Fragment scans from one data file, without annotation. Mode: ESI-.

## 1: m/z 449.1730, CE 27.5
> 25 %: 59.013 135.044 213.150 449.173. 5–25 %: 71.013 101.023 183.139 195.139 214.153 253.093 269.130. ≤ 5 %: 89.023 109.029 113.024 136.048 226.124 313.120 315.218.

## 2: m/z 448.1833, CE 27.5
> 25 %: 59.013 61.987. ≤ 5 %: 60.016 71.013 89.023 101.024 113.024 125.024 161.045 259.062 269.046 287.057 389.220.

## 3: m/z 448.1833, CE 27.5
> 25 %: 61.987. 5–25 %: 59.013 269.046 328.055. ≤ 5 %: 71.013 89.023 101.023 125.024 133.029 151.003 152.011 285.038 298.045 299.054 300.060 327.051 358.066 389.219.

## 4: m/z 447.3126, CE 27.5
> 25 %: 447.313. 5–25 %: 59.013 403.323. ≤ 5 %: 61.987 71.013 78.958 85.029 89.023 96.959 101.023 152.995 161.045 225.150 255.030 284.034 337.109 387.205 404.326.

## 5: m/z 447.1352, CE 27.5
> 25 %: 78.958 447.135. 5–25 %: 149.000. ≤ 5 %: 59.013 62.963 96.969 158.925 179.011 205.160 417.127 431.104.

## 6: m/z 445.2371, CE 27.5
> 25 %: 277.218 445.238. 5–25 %: 59.013 78.958 110.984 167.011 278.221. ≤ 5 %: 71.013 89.023 101.023 185.022.

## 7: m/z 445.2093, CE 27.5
> 25 %: 59.013. 5–25 %: 71.013 89.023 101.023 113.024 119.034 179.056 223.134. ≤ 5 %: 57.033 72.992 83.013 85.028 143.035 161.045 179.107 205.123 235.134 265.145.

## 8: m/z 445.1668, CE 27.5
> 25 %: 149.060 227.035 241.051 256.074 297.114 445.167. 5–25 %: 59.013 148.052 199.040 213.055 228.039 254.059 255.066 298.117 404.128. ≤ 5 %: 237.056 239.036 240.043.

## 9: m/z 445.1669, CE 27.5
> 25 %: 149.060 227.035 256.074 297.114 445.167. 5–25 %: 59.013 148.052 199.040 213.056 241.051 254.059 255.066 298.117 404.128. ≤ 5 %: 228.039 237.056 239.035 257.078.

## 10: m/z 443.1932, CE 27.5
> 25 %: 443.193. 5–25 %: 59.013 71.013 85.028 89.023 101.023 113.024 119.034. ≤ 5 %: 55.018 72.992 73.028 75.007 83.013 87.008 95.013 99.008 149.045 161.045.

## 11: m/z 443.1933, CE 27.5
> 25 %: 59.013 71.013 443.193. 5–25 %: 85.028 88.987 89.023 101.023 113.024 119.034. ≤ 5 %: 58.005 72.992 73.028 83.013 87.008 95.013 297.078 353.066 383.074.

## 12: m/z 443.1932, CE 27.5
> 25 %: 59.013 443.193. 5–25 %: 71.013 85.028 89.023 101.023 113.024 119.034. ≤ 5 %: 55.018 57.033 58.005 72.992 73.028 83.013 95.013 99.008 161.045 189.128.

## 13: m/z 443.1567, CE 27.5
> 25 %: 149.060. 5–25 %: 150.064. ≤ 5 %: 59.013 71.013 89.023 125.024 147.045 148.052 293.088 443.156.

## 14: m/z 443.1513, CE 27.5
> 25 %: 147.045 149.060 159.045 161.060 189.055 293.083 295.098 443.151. 5–25 %: 146.037 148.052 173.061 174.032 188.047 225.056 253.052 265.087 294.090 402.112.

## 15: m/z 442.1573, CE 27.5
> 25 %: 61.987. ≤ 5 %: 59.013 71.013 85.028 89.023 101.024 382.170.

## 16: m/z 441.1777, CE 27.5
> 25 %: 59.013 71.013 85.028 89.023 101.023 103.039 125.024 133.065. 5–25 %: 69.033 73.028 81.034 83.013 97.029 119.034 163.061 205.072 247.083 307.104.

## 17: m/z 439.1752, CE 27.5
> 25 %: 59.013 165.128 197.155 241.144. 5–25 %: 57.033 61.987 71.013 85.028 89.024 96.959 97.065 101.023 111.081 197.022 235.170 379.211 397.224 439.180.

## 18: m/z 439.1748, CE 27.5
> 25 %: 59.013 165.128. 5–25 %: 57.033 71.013 73.028 83.013 85.028 89.023 96.959 101.023 111.081 113.023 119.034 197.022 227.129 306.201 307.202 397.223.

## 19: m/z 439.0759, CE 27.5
> 25 %: 96.959 96.968. 5–25 %: 78.958. ≤ 5 %: 79.956.

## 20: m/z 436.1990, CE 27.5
> 25 %: 61.987. ≤ 5 %: 59.013 69.491.

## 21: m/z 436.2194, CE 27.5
> 25 %: 59.013 61.987. ≤ 5 %: 60.016 61.017 71.013 85.028 101.024 113.024 137.024 147.045 165.018 193.050 376.235.

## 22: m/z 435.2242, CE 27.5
> 25 %: 59.013. ≤ 5 %: 60.016 61.987 71.013 101.023.

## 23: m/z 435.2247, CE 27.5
> 25 %: 59.013 61.987 213.150. 5–25 %: 71.013 113.023 183.139 195.139 214.153. ≤ 5 %: 73.028 85.028 87.008 89.023 101.024 103.039 119.034 161.045 303.181 435.223.

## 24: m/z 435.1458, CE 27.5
> 25 %: 229.087 435.146. 5–25 %: 59.013 259.098 319.098 320.105 337.109. ≤ 5 %: 69.974 201.056 227.071 230.091 338.112 344.105 349.071 373.146 389.103 399.126 417.136.

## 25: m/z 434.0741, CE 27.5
> 25 %: 61.987. 5–25 %: 59.013 213.150. ≤ 5 %: 71.013 101.024 183.139 268.075 283.098.

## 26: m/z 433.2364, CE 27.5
> 25 %: 78.958 152.995. 5–25 %: 59.013 96.969 433.237. ≤ 5 %: 150.979 153.999 171.006 279.233.

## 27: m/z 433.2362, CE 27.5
> 25 %: 78.958 152.995. 5–25 %: 59.013 96.969 433.237. ≤ 5 %: 150.980 153.999 171.006.

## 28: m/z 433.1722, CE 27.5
> 25 %: 59.013 433.171. 5–25 %: 69.033 71.013 75.008 85.029 87.008 89.023 99.008 113.024 139.112 183.102 249.062 267.073 285.067 311.057 313.062. ≤ 5 %: 72.992.

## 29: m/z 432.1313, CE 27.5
> 25 %: 61.987. 5–25 %: 59.013 137.024 369.135. ≤ 5 %: 70.067 70.071 93.034 109.029 370.139 403.084 418.105.

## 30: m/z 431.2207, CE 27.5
> 25 %: 78.958 152.995. 5–25 %: 59.013 96.969 431.222. ≤ 5 %: 61.987 149.060 150.980 153.999 171.006 190.064 255.102 277.218 283.062 311.057 319.099 337.110 393.171.

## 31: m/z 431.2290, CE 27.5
> 25 %: 59.013. 5–25 %: 71.013 73.028 85.028 89.023 101.023 113.024 161.045 251.129 269.140 283.062 311.057 341.067 371.208 431.235. ≤ 5 %: 268.038 269.046 323.057.

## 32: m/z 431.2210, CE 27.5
> 25 %: 78.958 152.995. 5–25 %: 96.969 431.222. ≤ 5 %: 59.013 150.980 153.998 171.006.

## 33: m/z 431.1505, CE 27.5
> 25 %: 431.151. 5–25 %: 59.013 255.103 293.046 296.070. ≤ 5 %: 214.063 281.047 295.062 307.098 308.032 311.055 333.077 349.072 357.078 361.073 373.111 389.103 390.110.

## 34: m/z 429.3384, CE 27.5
> 25 %: 429.338. ≤ 5 %: 59.013 69.931.

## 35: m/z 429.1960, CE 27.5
> 25 %: 115.920. 5–25 %: 116.920 116.928 172.954 429.196. ≤ 5 %: 59.013 99.925 100.932 132.923.

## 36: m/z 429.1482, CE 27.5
> 25 %: 133.014 149.060 393.172. 5–25 %: 59.013 71.013 115.003 146.037 147.045 159.045 173.060 187.040 188.048 191.071 201.055 201.092 202.063 243.103 394.175.

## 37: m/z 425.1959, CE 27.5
> 25 %: 59.013 61.987 71.013 71.040 387.167 425.197. 5–25 %: 89.023 101.024 248.076 362.147 365.215 369.684.

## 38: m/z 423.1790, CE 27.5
> 25 %: 59.013 71.013 89.023 101.023 113.024 145.077 179.056 423.183. 5–25 %: 57.033 73.028 83.013 85.028 99.044 119.034 125.023 143.034 161.045 221.067.

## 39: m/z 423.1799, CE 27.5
> 25 %: 59.013 145.077 173.118 423.183. 5–25 %: 57.033 71.013 72.992 73.028 85.029 99.008 101.023 113.023 125.024 161.044 249.062 279.135 299.958 359.067.

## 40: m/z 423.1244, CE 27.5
> 25 %: 139.993 169.061 181.033 241.083. 5–25 %: 71.013 108.045 127.003 147.045 151.051 182.036. ≤ 5 %: 59.013 85.040 88.039 123.056 126.055 157.061 242.086 261.125.

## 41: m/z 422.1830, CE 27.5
> 25 %: 61.987 359.187. ≤ 5 %: 59.013 96.959 127.003 147.045 148.052 159.045 173.060 187.040 189.055 211.134 216.079 230.993 297.150 300.137 341.176 360.190.

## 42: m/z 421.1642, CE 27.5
> 25 %: 59.013 75.008 150.032 165.055 167.034 195.066 363.109 421.164. 5–25 %: 71.013 89.023 101.023 121.028 123.044 149.024 152.011 225.040 256.074 315.088.

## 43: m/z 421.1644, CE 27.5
> 25 %: 421.164. 5–25 %: 59.013 71.013 85.039 89.023 128.035 157.061. ≤ 5 %: 71.092 73.028 85.028 87.007 101.023 113.023 119.033 129.038 165.054 286.104 287.108.

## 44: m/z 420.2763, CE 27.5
> 25 %: 121.029 420.276. ≤ 5 %: 59.013 61.987 122.032.

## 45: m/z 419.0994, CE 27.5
> 25 %: 59.013 147.045 164.047 192.043 193.050 268.075 283.098. 5–25 %: 109.029 134.037 136.016 151.039 153.055 159.045 178.027 287.151 297.114 298.120 419.100.

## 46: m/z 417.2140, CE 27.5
> 25 %: 59.013.

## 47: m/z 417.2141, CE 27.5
> 25 %: 59.013. ≤ 5 %: 71.013 193.160 417.216.

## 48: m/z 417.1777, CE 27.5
> 25 %: 59.013 61.987 71.013 89.023 357.156. 5–25 %: 73.028 85.028 87.008 101.023 113.024 119.034 161.045 179.056 417.177. ≤ 5 %: 75.008 143.035 177.092 358.159.

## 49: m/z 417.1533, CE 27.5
> 25 %: 64.951 71.013 112.003 122.024 137.035 145.991 351.193. 5–25 %: 59.013 61.987 86.024 94.029 95.024 99.985 109.040 279.110 355.172 383.166 417.152.

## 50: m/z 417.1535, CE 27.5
> 25 %: 64.951 71.013 112.003 122.024 137.035 145.991 351.193 417.152. 5–25 %: 59.013 86.024 94.029 95.024 99.985 102.985 109.040 279.110 355.171 383.165.

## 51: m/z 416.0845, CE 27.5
> 25 %: 61.987. 5–25 %: 59.013. ≤ 5 %: 71.013 85.028 89.023 101.023 113.023 119.034 161.045 357.156.

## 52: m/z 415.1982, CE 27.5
> 25 %: 59.013. ≤ 5 %: 71.013 101.024.

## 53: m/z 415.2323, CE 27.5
> 25 %: 77.006 337.218. 5–25 %: 59.013 74.990 273.223 338.221 415.232. ≤ 5 %: 71.013 89.023 99.044 119.034 147.081 149.097 163.112 187.112 309.225 355.125 371.260.

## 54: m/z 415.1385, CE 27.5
> 25 %: 59.013 71.013 85.029 121.029 267.066 415.137. 5–25 %: 72.992 89.023 91.003 101.024 109.029 153.018 167.034 191.035 206.058 221.082 295.062 355.103.

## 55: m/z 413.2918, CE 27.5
> 25 %: 59.013. ≤ 5 %: 60.016.

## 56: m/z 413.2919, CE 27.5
> 25 %: 59.013.

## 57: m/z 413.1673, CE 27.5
> 25 %: 59.013 71.013 101.023 221.103 353.146. 5–25 %: 73.028 83.013 85.028 89.023 95.013 96.959 99.008 113.024 161.045 222.106 354.147. ≤ 5 %: 72.992 161.058.

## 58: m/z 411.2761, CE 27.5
> 25 %: 59.013.

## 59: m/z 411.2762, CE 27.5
> 25 %: 59.013. ≤ 5 %: 60.016 70.936.

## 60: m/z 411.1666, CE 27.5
> 25 %: 59.013 71.013 89.023 161.133 187.113 205.123 249.113. 5–25 %: 85.028 101.023 113.024 119.034 133.065 185.133 206.127 229.123 247.134 250.117. ≤ 5 %: 159.117.

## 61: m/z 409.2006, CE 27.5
> 25 %: 59.013 61.987 409.202. 5–25 %: 52.010 71.013 85.028 89.023 94.130 101.023 113.023 119.035 187.133 236.743 349.185.

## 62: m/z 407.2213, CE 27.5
> 25 %: 78.958 152.995 171.006. 5–25 %: 96.969. ≤ 5 %: 59.013 150.979 153.999 172.010 407.221.

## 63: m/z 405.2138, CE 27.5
> 25 %: 59.013 320.106 405.214. 5–25 %: 71.013 85.028 89.023 101.023 113.024 155.144 199.134 316.039 317.046 318.089 319.097 321.113 331.062 337.109 346.084.

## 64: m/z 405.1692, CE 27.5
> 25 %: 59.013 405.167. 5–25 %: 71.013 73.028 75.008 85.029 87.008 89.023 101.024 113.024 119.034 134.037 161.045. ≤ 5 %: 57.033 61.987 83.013 375.241 389.479.

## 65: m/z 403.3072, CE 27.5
> 25 %: 59.013. ≤ 5 %: 60.016 61.987 257.014 343.087 343.285.

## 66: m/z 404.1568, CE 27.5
> 25 %: 59.013 140.071. 5–25 %: 71.013. ≤ 5 %: 61.987 72.992 73.028 75.008 85.028 87.008 89.023 101.023 105.019 113.024 119.035 141.075 161.045 243.161 404.156.

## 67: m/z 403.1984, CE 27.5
> 25 %: 59.013. ≤ 5 %: 60.016 61.987.

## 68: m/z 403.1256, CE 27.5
> 25 %: 109.029. 5–25 %: 59.013. ≤ 5 %: 71.013 85.028 89.023 101.023 108.021 110.032 113.024 125.024 131.034 149.045 241.144 293.088 403.124.

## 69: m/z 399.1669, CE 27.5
> 25 %: 59.013 160.089 175.112 219.103 399.167. 5–25 %: 71.013 85.029 89.023 101.023 113.024 119.034 145.065 173.097 176.116 220.106. ≤ 5 %: 83.049 133.102 159.081.

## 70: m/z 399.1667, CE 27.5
> 25 %: 59.013 71.013 85.028 87.008 105.018 111.008 129.019 205.035 223.046 399.168. 5–25 %: 57.033 72.992 75.008 101.024 103.003 113.024 135.029 193.035.

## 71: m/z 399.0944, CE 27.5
> 25 %: 85.028 111.008 129.019 205.035 223.046. 5–25 %: 57.033 59.013 61.987 71.013 83.013 101.024 134.037 193.050. ≤ 5 %: 55.018 72.992 75.008 161.046 224.049.

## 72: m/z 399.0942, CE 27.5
> 25 %: 85.028 111.008 129.019 205.035. 5–25 %: 57.033 71.013 83.013 101.023 134.037 193.050 223.046. ≤ 5 %: 55.018 59.012 72.992 75.008 125.023 161.045 187.025.

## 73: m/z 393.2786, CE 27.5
> 25 %: 57.590 58.194 70.725 88.261 99.815 104.757 121.649 128.834 170.729 294.919 321.101.

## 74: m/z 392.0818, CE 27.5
> 25 %: 61.987. 5–25 %: 204.079 245.119. ≤ 5 %: 59.013 83.049 149.060 151.022 173.061 179.017 180.025 181.032 189.056 201.093 216.080.

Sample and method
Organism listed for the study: Lespedeza thunbergii subsp. Formosa
MS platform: Q Exactive
Project: Reference metabolome of Lespedeza thunbergii subsp. Formosa, several tissues, redundant spectra removed
